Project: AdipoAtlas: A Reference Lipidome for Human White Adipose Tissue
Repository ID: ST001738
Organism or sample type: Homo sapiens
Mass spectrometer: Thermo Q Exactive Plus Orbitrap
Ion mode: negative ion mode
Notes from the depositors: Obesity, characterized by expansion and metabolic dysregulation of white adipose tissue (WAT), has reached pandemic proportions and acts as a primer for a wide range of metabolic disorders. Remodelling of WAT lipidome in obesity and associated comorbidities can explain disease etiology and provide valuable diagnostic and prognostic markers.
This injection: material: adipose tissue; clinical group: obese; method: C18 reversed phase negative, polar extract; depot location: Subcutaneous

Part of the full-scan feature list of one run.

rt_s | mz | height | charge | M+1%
552 | 305.249 | 6.2e4 | 1 | 23
553 | 462.880 | 7.3e4 | - | -
553 | 541.099 | 3.5e4 | - | -
554 | 463.896 | 3.5e4 | - | -
554 | 539.102 | 4.3e4 | - | -
556 | 363.942 | 3.8e4 | - | -
557 | 509.190 | 6.1e4 | - | -
558 | 492.899 | 6.2e4 | - | -
558 | 560.886 | 4.8e4 | - | -
558 | 176.901 | 3.4e4 | - | -
559 | 426.344 | 4.1e4 | - | -
559 | 780.826 | 3.5e4 | - | -
559 | 542.328 | 3.3e4 | - | -
560 | 418.327 | 6.0e5 | - | -
560 | 417.333 | 5.0e5 | - | -
560 | 443.349 | 7.0e4 | 1 | 28
560 | 470.366 | 6.9e4 | - | -
561 | 248.900 | 1.1e5 | - | -
562 | 419.330 | 1.4e5 | - | -
562 | 418.337 | 4.6e4 | - | -
562 | 644.851 | 8.0e4 | - | -
562 | 401.925 | 4.3e4 | - | -
562 | 430.860 | 3.3e4 | - | -
563 | 134.865 | 9.9e5 | - | -
563 | 400.909 | 6.8e4 | - | -
563 | 356.888 | 3.3e4 | - | -
563 | 718.856 | 7.6e4 | - | -
563 | 242.176 | 4.7e4 | - | -
564 | 666.842 | 3.7e4 | - | -
564 | 446.906 | 4.8e5 | - | -
564 | 514.893 | 3.8e5 | - | -
564 | 341.306 | 2.0e5 | 1 | 20
564 | 650.868 | 1.3e5 | - | -
564 | 288.936 | 1.1e5 | 1 | 15
564 | 436.877 | 1.1e5 | - | -
564 | 424.912 | 8.2e4 | - | -
564 | 530.867 | 7.3e4 | - | -
564 | 498.916 | 6.2e4 | - | -
564 | 712.839 | 6.1e4 | - | -
564 | 520.849 | 5.5e4 | - | -
564 | 265.951 | 5.2e4 | - | -
564 | 376.903 | 5.0e4 | - | -
564 | 385.939 | 4.3e4 | - | -
564 | 646.856 | 3.8e4 | - | -
564 | 570.847 | 3.4e4 | - | -
565 | 440.889 | 2.1e5 | - | -
565 | 520.910 | 2.1e5 | - | -
565 | 588.898 | 1.2e5 | 1 | 14
565 | 405.268 | 1.2e5 | 1 | 26
565 | 332.922 | 6.9e4 | - | -
565 | 656.885 | 5.9e4 | - | -
565 | 438.874 | 4.3e4 | - | -
565 | 786.843 | 3.6e4 | - | -
565 | 453.926 | 3.5e4 | - | -
565 | 323.909 | 3.3e4 | - | -
565 | 604.872 | 4.0e4 | - | -
566 | 582.881 | 2.3e5 | - | -
566 | 372.901 | 1.4e5 | - | -
566 | 566.903 | 4.6e4 | - | -
566 | 552.367 | 4.3e4 | - | -
566 | 447.909 | 4.5e4 | 1 | 47
567 | 288.936 | 1.2e5 | - | -
567 | 430.928 | 8.2e4 | - | -
567 | 578.869 | 6.0e4 | - | -
567 | 311.934 | 5.9e4 | - | -
567 | 452.923 | 3.5e5 | - | -
567 | 508.876 | 1.7e5 | - | -
567 | 370.887 | 6.4e4 | - | -
567 | 259.934 | 6.0e4 | - | -
567 | 588.837 | 4.7e4 | - | -
567 | 296.951 | 3.9e4 | - | -
568 | 244.888 | 5.6e4 | - | -
568 | 232.915 | 1.4e5 | - | -
568 | 402.885 | 4.4e4 | - | -
568 | 592.837 | 3.4e4 | - | -
569 | 164.927 | 2.7e5 | - | -
569 | 197.963 | 5.5e4 | - | -
570 | 215.868 | 6.4e4 | - | -
570 | 368.889 | 1.9e5 | 1 | 7
570 | 464.314 | 6.4e4 | 1 | 27
570 | 395.908 | 5.3e4 | - | -
571 | 378.918 | 8.5e5 | - | -
571 | 310.931 | 7.7e5 | - | -
571 | 226.966 | 4.2e5 | - | -
571 | 308.916 | 1.0e5 | - | -
571 | 536.884 | 6.0e4 | - | -
571 | 574.849 | 3.3e4 | - | -
571 | 510.881 | 8.9e4 | - | -
572 | 469.913 | 3.5e4 | - | -
572 | 379.922 | 6.5e4 | - | -
572 | 364.938 | 4.9e4 | - | -
573 | 264.934 | 4.7e4 | - | -
573 | 327.921 | 4.3e4 | - | -
573 | 498.847 | 3.8e4 | - | -
573 | 312.875 | 4.1e4 | - | -
574 | 506.861 | 4.1e4 | - | -
574 | 300.902 | 1.4e5 | - | -
574 | 119.947 | 9.0e4 | - | -
574 | 333.938 | 7.3e4 | - | -
576 | 451.343 | 1.6e5 | 1 | 32
576 | 576.864 | 1.4e5 | - | -
576 | 396.891 | 6.6e4 | - | -
577 | 444.891 | 4.1e4 | - | -
578 | 352.912 | 6.3e4 | - | -
579 | 228.903 | 4.1e4 | - | -
580 | 468.897 | 7.3e4 | - | -
580 | 284.925 | 4.3e4 | - | -
580 | 298.887 | 4.0e4 | - | -
580 | 598.855 | 5.6e4 | - | -
581 | 225.897 | 4.7e4 | - | -
581 | 364.878 | 3.4e4 | - | -
581 | 442.894 | 1.3e5 | - | -
581 | 296.890 | 6.1e4 | - | -
581 | 566.834 | 3.3e4 | - | -
582 | 228.963 | 6.8e4 | - | -
582 | 234.912 | 5.0e4 | - | -
582 | 306.919 | 2.8e5 | - | -
584 | 157.012 | 7.9e4 | - | -
584 | 362.941 | 2.9e5 | - | -
584 | 294.953 | 2.5e5 | - | -
584 | 572.852 | 7.9e4 | - | -
585 | 374.906 | 1.6e5 | - | -
585 | 504.864 | 1.0e5 | - | -
585 | 240.929 | 8.8e4 | - | -
585 | 640.839 | 4.7e4 | - | -
585 | 515.897 | 4.0e4 | - | -
585 | 305.249 | 3.8e4 | - | -
586 | 239.949 | 4.5e4 | - | -
586 | 217.865 | 4.0e4 | - | -
587 | 238.932 | 2.6e5 | - | -
587 | 227.967 | 6.2e4 | - | -
589 | 169.833 | 4.7e4 | - | -
589 | 544.295 | 4.2e4 | - | -
589 | 476.307 | 3.3e4 | - | -
589 | 134.875 | 4.2e4 | - | -
590 | 679.266 | 3.5e4 | 1 | 38
590 | 475.304 | 1.2e5 | - | -
590 | 611.279 | 6.5e4 | - | -
590 | 372.312 | 3.9e4 | - | -
591 | 407.317 | 4.0e5 | 1 | 27
591 | 543.292 | 1.2e5 | - | -
591 | 139.040 | 4.0e4 | - | -
591 | 331.264 | 1.6e5 | 1 | 20
593 | 421.245 | 2.2e5 | 1 | 25
593 | 216.937 | 6.0e4 | - | -
597 | 519.143 | 8.3e4 | - | -
597 | 521.141 | 5.8e4 | 1 | 28
598 | 499.364 | 6.6e4 | 1 | 31
598 | 725.128 | 4.5e4 | 1 | 28
598 | 573.175 | 4.5e4 | 1 | 30
599 | 384.161 | 1.0e5 | 1 | 18
599 | 651.124 | 3.5e4 | - | -
599 | 385.191 | 6.0e4 | 1 | 21
600 | 417.207 | 4.6e4 | 1 | 24
600 | 467.338 | 7.5e4 | - | -
600 | 374.132 | 4.3e4 | - | -
601 | 589.153 | 8.5e4 | 1 | 31
601 | 389.212 | 6.4e4 | - | -
601 | 323.220 | 4.6e4 | - | -
602 | 256.874 | 3.6e4 | - | -
602 | 453.178 | 8.2e4 | - | -
602 | 521.165 | 7.5e4 | - | -
602 | 594.396 | 6.2e4 | 1 | 41
602 | 437.201 | 6.1e4 | 1 | 25
602 | 355.158 | 5.2e4 | - | -
602 | 657.141 | 5.1e4 | 1 | 28
603 | 100.933 | 5.6e5 | - | -
603 | 437.240 | 1.4e5 | 1 | 26
603 | 113.926 | 3.7e4 | - | -
603 | 369.213 | 3.6e4 | - | -
605 | 255.233 | 4.5e5 | 1 | 17
605 | 313.078 | 6.4e4 | - | -
605 | 117.919 | 3.9e4 | - | -
606 | 532.421 | 4.1e4 | - | -
607 | 100.933 | 7.0e5 | - | -
607 | 603.376 | 2.3e5 | - | -
607 | 102.932 | 3.3e4 | - | -
608 | 488.414 | 1.4e5 | 1 | 31
608 | 557.386 | 1.3e5 | - | -
608 | 488.380 | 1.1e5 | - | -
608 | 558.359 | 6.9e4 | - | -
608 | 488.372 | 6.4e4 | - | -
608 | 131.035 | 6.3e4 | - | -
608 | 540.357 | 5.5e4 | 1 | 38
608 | 553.198 | 5.4e4 | - | -
608 | 630.327 | 4.6e4 | - | -
608 | 226.918 | 4.0e4 | - | -
609 | 938.698 | 3.5e4 | 1 | 49
609 | 909.745 | 4.3e4 | 1 | 58
609 | 379.147 | 4.2e4 | - | -
609 | 715.444 | 3.3e4 | - | -
609 | 464.219 | 3.3e4 | - | -
610 | 602.373 | 6.5e5 | - | -
610 | 116.928 | 4.8e5 | - | -
610 | 556.383 | 4.1e5 | - | -
610 | 893.773 | 2.1e5 | 1 | 37
610 | 164.947 | 9.0e4 | - | -
610 | 467.390 | 8.2e4 | 1 | 25
610 | 156.981 | 7.9e4 | - | -
610 | 293.176 | 7.9e4 | - | -
610 | 381.174 | 7.6e4 | - | -
610 | 122.101 | 7.4e4 | - | -
610 | 187.942 | 7.2e4 | - | -
610 | 400.147 | 7.2e4 | - | -
610 | 117.019 | 6.5e4 | - | -
610 | 531.382 | 6.1e4 | 1 | 32
610 | 683.156 | 6.1e4 | - | -
610 | 560.326 | 6.1e4 | - | -
610 | 604.379 | 5.4e4 | - | -
610 | 525.313 | 5.3e4 | - | -
610 | 299.259 | 4.5e4 | - | -
610 | 892.776 | 4.2e4 | - | -
611 | 504.363 | 1.1e5 | 1 | 42
611 | 283.255 | 6.9e4 | - | -
611 | 161.935 | 3.9e4 | - | -
611 | 582.404 | 3.4e4 | - | -
611 | 724.646 | 8.5e4 | 1 | 61
612 | 429.179 | 5.7e4 | - | -
612 | 478.349 | 4.6e4 | - | -
612 | 488.366 | 4.1e4 | - | -
612 | 100.933 | 8.0e5 | - | -
612 | 468.386 | 3.5e5 | 1 | 26
612 | 615.168 | 1.3e5 | 1 | 29
612 | 395.229 | 1.1e5 | 1 | 28
612 | 621.186 | 6.1e4 | - | -
612 | 536.374 | 6.0e4 | 1 | 29
612 | 443.223 | 5.7e4 | - | -
612 | 204.124 | 4.9e4 | - | -
612 | 587.312 | 4.6e4 | - | -
612 | 548.185 | 4.6e4 | - | -
612 | 468.182 | 4.5e4 | - | -
612 | 389.176 | 4.2e4 | 1 | 37
612 | 128.959 | 3.6e4 | - | -
612 | 689.173 | 3.3e4 | - | -
613 | 479.194 | 1.7e5 | 1 | 32
613 | 101.934 | 1.1e5 | - | -
613 | 646.427 | 8.8e4 | 1 | 49
613 | 160.974 | 4.9e4 | - | -
613 | 160.935 | 2.9e5 | - | -
613 | 488.415 | 1.2e5 | - | -
613 | 159.939 | 7.3e4 | - | -
614 | 411.206 | 2.7e5 | 1 | 24
614 | 349.236 | 1.2e5 | 1 | 21
614 | 417.223 | 1.1e5 | 1 | 31
614 | 327.254 | 1.1e5 | 1 | 22
614 | 159.975 | 1.7e5 | - | -
614 | 116.921 | 1.2e5 | 1 | 10
616 | 134.865 | 1.0e6 | - | -
616 | 444.369 | 3.6e5 | 1 | 28
616 | 547.181 | 1.4e5 | - | -
616 | 463.216 | 1.0e5 | - | -
616 | 434.340 | 6.9e4 | 1 | 26
616 | 415.228 | 6.2e4 | - | -
616 | 531.204 | 4.8e4 | - | -
616 | 485.211 | 5.1e4 | - | -
616 | 599.191 | 3.9e4 | - | -
619 | 410.176 | 8.6e4 | - | -
619 | 440.374 | 5.6e4 | 1 | 31
621 | 751.143 | 3.9e4 | - | -
623 | 497.308 | 9.6e4 | - | -
627 | 326.904 | 4.0e4 | - | -
628 | 235.926 | 8.5e4 | - | -
628 | 327.921 | 4.9e4 | - | -
629 | 207.931 | 3.3e4 | - | -
640 | 505.332 | 6.7e4 | 1 | 37
641 | 178.978 | 4.9e5 | - | -
642 | 310.931 | 8.0e5 | - | -
645 | 173.926 | 5.0e4 | - | -
646 | 176.960 | 5.5e4 | - | -
646 | 134.875 | 4.2e4 | - | -
647 | 533.292 | 7.3e4 | 1 | 28
647 | 465.304 | 3.7e5 | 1 | 29
649 | 948.592 | 4.5e4 | 1 | 39
650 | 425.306 | 1.0e5 | 1 | 34
651 | 947.589 | 8.5e4 | - | -
651 | 983.565 | 3.6e4 | 1 | 55
652 | 356.924 | 6.3e4 | - | -
654 | 459.327 | 1.9e5 | 1 | 33
654 | 191.946 | 1.1e5 | - | -
654 | 439.322 | 5.9e4 | 1 | 37
656 | 256.955 | 6.1e4 | - | -
656 | 641.464 | 4.9e4 | 1 | 48
657 | 374.906 | 1.9e5 | - | -
657 | 170.833 | 5.6e4 | - | -
658 | 463.896 | 3.8e4 | - | -
658 | 134.866 | 4.2e5 | - | -
658 | 430.860 | 3.6e4 | - | -
658 | 634.821 | 3.3e4 | - | -
659 | 154.919 | 5.3e4 | - | -
659 | 168.836 | 3.6e4 | - | -
659 | 206.973 | 3.8e5 | - | -
659 | 167.837 | 4.9e4 | - | -
659 | 592.838 | 3.3e4 | - | -
660 | 225.897 | 4.5e4 | - | -
662 | 243.953 | 4.8e4 | - | -
663 | 312.875 | 5.6e4 | - | -
663 | 228.903 | 5.1e4 | - | -
665 | 119.947 | 9.7e4 | - | -
667 | 372.901 | 1.5e5 | - | -
667 | 217.865 | 3.4e4 | - | -
668 | 394.892 | 9.1e4 | - | -
669 | 169.833 | 3.8e4 | - | -
672 | 492.382 | 3.4e4 | - | -
672 | 239.949 | 4.4e4 | - | -
673 | 502.411 | 9.9e4 | 1 | 33
674 | 498.847 | 4.2e4 | - | -
674 | 443.247 | 5.3e4 | - | -
675 | 230.900 | 3.6e4 | - | -
683 | 368.889 | 2.2e5 | - | -
683 | 356.888 | 3.6e4 | - | -
683 | 989.600 | 5.5e4 | 1 | 60
685 | 284.925 | 5.1e4 | - | -
685 | 304.914 | 2.3e5 | - | -
685 | 509.330 | 6.0e4 | 1 | 41
686 | 310.931 | 8.5e5 | - | -
686 | 158.978 | 6.5e5 | - | -
686 | 588.898 | 1.9e5 | - | -
686 | 576.864 | 1.6e5 | - | -
686 | 436.877 | 1.5e5 | - | -
686 | 504.864 | 1.3e5 | - | -
686 | 530.867 | 1.0e5 | - | -
686 | 572.851 | 1.0e5 | - | -
686 | 479.320 | 8.7e4 | - | -
686 | 333.938 | 8.1e4 | - | -
686 | 395.908 | 6.6e4 | - | -
686 | 148.950 | 6.5e4 | - | -
686 | 259.934 | 6.4e4 | - | -
686 | 401.925 | 5.2e4 | - | -
686 | 236.759 | 4.8e4 | - | -
686 | 506.861 | 4.8e4 | - | -
686 | 215.868 | 5.4e4 | - | -
687 | 232.764 | 1.5e5 | - | -
688 | 521.913 | 3.6e4 | - | -
688 | 378.918 | 1.0e6 | - | -
689 | 299.919 | 3.3e4 | - | -
689 | 376.903 | 6.8e4 | - | -
691 | 142.896 | 8.1e4 | - | -
691 | 364.878 | 4.2e4 | - | -
692 | 379.922 | 7.2e4 | - | -
693 | 300.902 | 1.5e5 | - | -
693 | 296.890 | 7.5e4 | - | -
694 | 362.941 | 3.6e5 | - | -
694 | 364.938 | 5.5e4 | - | -
694 | 566.834 | 4.2e4 | - | -
694 | 352.912 | 7.5e4 | - | -
695 | 296.951 | 4.7e4 | - | -
695 | 666.842 | 4.3e4 | - | -
695 | 216.937 | 6.7e4 | - | -
695 | 175.969 | 3.3e4 | - | -
697 | 370.887 | 7.3e4 | - | -
698 | 197.963 | 7.3e4 | - | -
698 | 444.891 | 5.9e4 | - | -
698 | 230.766 | 1.3e5 | - | -
699 | 234.761 | 1.1e5 | - | -
699 | 354.909 | 3.6e4 | - | -
700 | 134.865 | 1.1e6 | - | -
700 | 513.253 | 1.4e5 | 1 | 30
700 | 510.881 | 1.3e5 | - | -
700 | 512.878 | 4.2e4 | - | -
700 | 654.467 | 3.9e4 | - | -
701 | 438.874 | 5.4e4 | - | -
701 | 295.954 | 3.7e4 | - | -
702 | 520.910 | 3.1e5 | - | -
702 | 440.889 | 2.3e5 | - | -
702 | 288.936 | 1.3e5 | - | -
702 | 578.869 | 9.3e4 | - | -
702 | 653.463 | 8.2e4 | - | -
702 | 298.887 | 5.3e4 | - | -
702 | 180.973 | 5.7e5 | - | -
702 | 160.976 | 1.1e5 | - | -
702 | 234.912 | 5.8e4 | - | -
703 | 442.894 | 1.5e5 | - | -
703 | 363.941 | 5.1e4 | - | -
703 | 582.881 | 3.0e5 | - | -
703 | 640.839 | 6.4e4 | - | -
703 | 604.872 | 5.2e4 | - | -
704 | 385.939 | 5.1e4 | - | -
704 | 505.332 | 3.4e4 | - | -
704 | 446.906 | 5.9e5 | - | -
704 | 294.953 | 3.1e5 | - | -
704 | 232.915 | 1.5e5 | - | -
704 | 384.875 | 9.2e4 | - | -
704 | 302.899 | 6.1e4 | - | -
704 | 469.913 | 4.4e4 | - | -
705 | 396.891 | 6.3e4 | - | -
706 | 458.879 | 7.6e4 | - | -
708 | 424.912 | 7.7e4 | - | -
709 | 555.264 | 4.1e4 | - | -
709 | 594.854 | 3.8e4 | - | -
710 | 526.866 | 5.9e4 | - | -
710 | 531.883 | 4.2e4 | - | -
711 | 489.391 | 7.2e5 | - | -
711 | 254.917 | 2.5e5 | - | -
711 | 498.397 | 2.1e5 | - | -
711 | 498.916 | 7.4e4 | - | -
711 | 515.897 | 4.9e4 | - | -
711 | 656.825 | 4.4e4 | - | -
711 | 780.826 | 4.3e4 | - | -
711 | 672.859 | 3.3e4 | - | -
711 | 334.898 | 3.3e4 | - | -
